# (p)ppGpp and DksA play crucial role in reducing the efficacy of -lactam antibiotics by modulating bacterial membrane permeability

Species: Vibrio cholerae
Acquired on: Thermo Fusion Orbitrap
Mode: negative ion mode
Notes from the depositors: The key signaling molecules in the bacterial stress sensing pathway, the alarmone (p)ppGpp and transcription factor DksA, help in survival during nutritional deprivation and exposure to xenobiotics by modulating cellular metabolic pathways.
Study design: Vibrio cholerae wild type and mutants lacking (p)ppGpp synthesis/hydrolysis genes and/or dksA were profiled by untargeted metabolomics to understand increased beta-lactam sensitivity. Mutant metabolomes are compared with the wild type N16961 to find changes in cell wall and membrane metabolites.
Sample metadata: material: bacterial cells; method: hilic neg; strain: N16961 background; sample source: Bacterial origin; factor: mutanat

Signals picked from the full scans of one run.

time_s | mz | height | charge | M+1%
150 | 146.983 | 1.4e4 | - | -
150 | 356.829 | 1.2e4 | - | -
150 | 201.113 | 1.1e4 | - | -
150 | 403.904 | 7.9e3 | - | -
150 | 508.689 | 7.5e3 | - | -
150 | 201.038 | 6.5e3 | - | -
150 | 203.056 | 5.9e3 | - | -
150 | 122.033 | 5.8e3 | - | -
150 | 410.884 | 5.8e3 | - | -
152 | 221.067 | 3.7e4 | - | -
152 | 171.947 | 2.2e4 | - | -
152 | 392.925 | 1.5e4 | - | -
152 | 240.065 | 1.3e4 | - | -
152 | 217.072 | 1.2e4 | - | -
154 | 341.039 | 5.5e4 | 1 | 12
154 | 420.072 | 1.8e4 | - | -
154 | 176.002 | 1.5e4 | - | -
154 | 354.969 | 1.4e4 | - | -
154 | 401.241 | 7.8e3 | - | -
154 | 405.901 | 7.2e3 | - | -
154 | 348.276 | 6.3e3 | - | -
154 | 342.988 | 6.2e3 | - | -
154 | 523.109 | 6.0e3 | - | -
154 | 197.057 | 6.0e3 | - | -
156 | 185.057 | 2.4e4 | - | -
156 | 162.042 | 1.9e4 | - | -
156 | 235.983 | 1.2e4 | - | -
156 | 532.821 | 7.5e3 | - | -
156 | 329.022 | 6.9e3 | - | -
156 | 342.852 | 5.2e3 | - | -
157 | 161.009 | 5.3e4 | - | -
157 | 316.995 | 5.3e4 | 1 | 11
157 | 200.056 | 4.8e4 | - | -
157 | 280.036 | 3.4e4 | - | -
157 | 322.989 | 2.3e4 | - | -
157 | 347.073 | 2.1e4 | - | -
157 | 292.925 | 2.0e4 | - | -
157 | 324.986 | 1.9e4 | - | -
157 | 487.132 | 1.5e4 | - | -
157 | 203.019 | 1.5e4 | - | -
157 | 286.068 | 1.4e4 | - | -
157 | 382.958 | 1.4e4 | - | -
157 | 458.888 | 1.1e4 | - | -
157 | 325.065 | 1.1e4 | - | -
157 | 316.970 | 9.6e3 | - | -
157 | 294.923 | 9.2e3 | - | -
157 | 201.026 | 8.3e3 | - | -
157 | 265.120 | 8.2e3 | - | -
157 | 501.018 | 7.3e3 | - | -
157 | 360.824 | 6.7e3 | - | -
157 | 239.077 | 6.3e3 | - | -
157 | 640.852 | 6.2e3 | - | -
157 | 236.971 | 6.1e3 | - | -
157 | 391.021 | 5.8e3 | - | -
157 | 460.134 | 5.7e3 | - | -
157 | 414.972 | 5.5e3 | - | -
157 | 264.073 | 5.4e3 | - | -
157 | 308.062 | 5.0e3 | - | -
159 | 325.098 | 4.2e4 | - | -
159 | 192.990 | 3.8e4 | - | -
159 | 417.057 | 3.0e4 | - | -
159 | 110.025 | 2.9e4 | - | -
159 | 244.060 | 2.8e4 | - | -
159 | 390.928 | 2.2e4 | - | -
159 | 490.989 | 1.6e4 | - | -
159 | 135.011 | 1.4e4 | - | -
159 | 293.052 | 1.4e4 | - | -
159 | 456.891 | 1.4e4 | - | -
159 | 322.154 | 1.2e4 | - | -
159 | 140.035 | 1.1e4 | - | -
159 | 328.079 | 1.1e4 | - | -
159 | 466.857 | 1.0e4 | - | -
159 | 278.981 | 9.4e3 | - | -
159 | 132.012 | 8.9e3 | - | -
159 | 135.016 | 8.3e3 | - | -
159 | 153.030 | 8.0e3 | - | -
159 | 301.021 | 7.4e3 | - | -
159 | 137.038 | 7.1e3 | - | -
159 | 564.922 | 6.7e3 | - | -
159 | 137.031 | 6.5e3 | - | -
159 | 566.919 | 6.2e3 | - | -
161 | 202.987 | 1.2e4 | - | -
161 | 194.987 | 1.2e4 | - | -
161 | 464.860 | 7.1e3 | - | -
161 | 181.037 | 5.4e3 | - | -
163 | 405.079 | 4.0e4 | 1 | 18
163 | 311.050 | 1.0e4 | - | -
163 | 400.956 | 8.3e3 | - | -
163 | 522.020 | 7.9e3 | - | -
163 | 309.916 | 6.5e3 | - | -
163 | 402.128 | 6.5e3 | - | -
164 | 421.959 | 4.8e4 | 1 | 17
164 | 358.055 | 4.5e4 | - | -
164 | 372.070 | 4.1e4 | - | -
164 | 497.888 | 2.7e4 | - | -
164 | 332.052 | 2.2e4 | - | -
164 | 91.003 | 2.2e4 | - | -
164 | 448.088 | 2.1e4 | - | -
164 | 587.150 | 2.1e4 | - | -
164 | 377.084 | 1.9e4 | - | -
164 | 571.821 | 1.9e4 | - | -
164 | 436.932 | 1.7e4 | - | -
164 | 405.985 | 1.6e4 | - | -
164 | 151.026 | 1.1e4 | - | -
164 | 434.935 | 1.1e4 | - | -
164 | 569.824 | 1.0e4 | - | -
164 | 302.954 | 9.4e3 | - | -
164 | 423.089 | 9.0e3 | - | -
164 | 407.982 | 8.3e3 | - | -
164 | 425.001 | 7.5e3 | - | -
164 | 599.196 | 6.0e3 | - | -
164 | 418.326 | 5.3e3 | - | -
164 | 410.986 | 5.1e3 | - | -
166 | 127.001 | 4.7e4 | - | -
166 | 374.019 | 3.8e4 | - | -
166 | 495.891 | 2.4e4 | - | -
166 | 541.190 | 1.4e4 | - | -
166 | 384.003 | 1.4e4 | - | -
166 | 499.886 | 1.1e4 | - | -
166 | 326.209 | 1.1e4 | - | -
166 | 386.000 | 1.1e4 | - | -
166 | 425.953 | 1.1e4 | - | -
166 | 645.754 | 1.0e4 | - | -
166 | 375.045 | 8.0e3 | - | -
166 | 647.751 | 8.0e3 | - | -
166 | 408.056 | 8.0e3 | - | -
166 | 479.917 | 7.4e3 | - | -
166 | 354.020 | 7.2e3 | - | -
166 | 274.148 | 7.2e3 | - | -
166 | 378.104 | 6.5e3 | - | -
168 | 202.072 | 2.4e4 | - | -
168 | 245.078 | 2.2e4 | - | -
168 | 284.054 | 1.7e4 | - | -
168 | 155.866 | 1.7e4 | - | -
168 | 102.957 | 1.2e4 | - | -
168 | 309.095 | 1.1e4 | - | -
168 | 325.011 | 1.1e4 | - | -
168 | 303.064 | 1.0e4 | - | -
168 | 130.957 | 7.6e3 | - | -
168 | 248.973 | 5.9e3 | - | -
170 | 281.055 | 3.7e4 | - | -
170 | 316.188 | 3.6e4 | - | -
170 | 224.068 | 3.4e4 | - | -
170 | 103.004 | 3.4e4 | - | -
170 | 252.082 | 2.9e4 | - | -
170 | 329.085 | 2.6e4 | - | -
170 | 493.204 | 2.6e4 | - | -
170 | 283.052 | 1.3e4 | - | -
170 | 335.040 | 7.3e3 | - | -
171 | 99.009 | 5.5e4 | - | -
171 | 292.036 | 5.5e4 | - | -
171 | 199.038 | 5.1e4 | - | -
171 | 387.225 | 3.3e4 | - | -
171 | 153.019 | 2.8e4 | - | -
171 | 164.058 | 2.1e4 | - | -
171 | 251.104 | 1.6e4 | - | -
171 | 305.099 | 9.5e3 | - | -
173 | 144.030 | 5.3e4 | - | -
173 | 357.215 | 4.0e4 | 1 | 17
173 | 193.072 | 3.6e4 | - | -
173 | 232.029 | 3.3e4 | - | -
173 | 103.040 | 3.3e4 | - | -
173 | 365.157 | 3.2e4 | - | -
173 | 327.095 | 3.2e4 | - | -
173 | 102.019 | 3.1e4 | - | -
173 | 126.020 | 3.0e4 | - | -
173 | 99.045 | 3.0e4 | - | -
173 | 143.035 | 2.9e4 | - | -
173 | 232.083 | 2.7e4 | - | -
173 | 400.199 | 2.4e4 | - | -
173 | 250.973 | 2.3e4 | - | -
173 | 247.040 | 2.0e4 | - | -
173 | 458.262 | 1.7e4 | - | -
173 | 271.046 | 1.6e4 | - | -
173 | 397.246 | 1.3e4 | - | -
173 | 100.040 | 9.8e3 | - | -
173 | 322.141 | 8.5e3 | - | -
173 | 455.234 | 7.7e3 | - | -
173 | 174.041 | 6.9e3 | - | -
173 | 421.110 | 6.7e3 | - | -
175 | 392.183 | 5.3e4 | - | -
175 | 262.039 | 5.3e4 | - | -
175 | 304.152 | 4.6e4 | - | -
175 | 165.023 | 4.5e4 | - | -
175 | 329.183 | 4.3e4 | - | -
175 | 203.104 | 4.1e4 | - | -
175 | 298.177 | 4.1e4 | - | -
175 | 565.263 | 4.0e4 | - | -
175 | 328.188 | 3.9e4 | - | -
175 | 199.072 | 3.9e4 | - | -
175 | 192.034 | 3.9e4 | - | -
175 | 257.151 | 3.9e4 | - | -
175 | 232.119 | 3.7e4 | - | -
175 | 98.025 | 3.3e4 | - | -
175 | 278.115 | 3.2e4 | - | -
175 | 229.083 | 2.8e4 | - | -
175 | 301.152 | 2.8e4 | - | -
175 | 326.130 | 2.8e4 | - | -
175 | 259.040 | 2.7e4 | - | -
175 | 130.087 | 2.6e4 | - | -
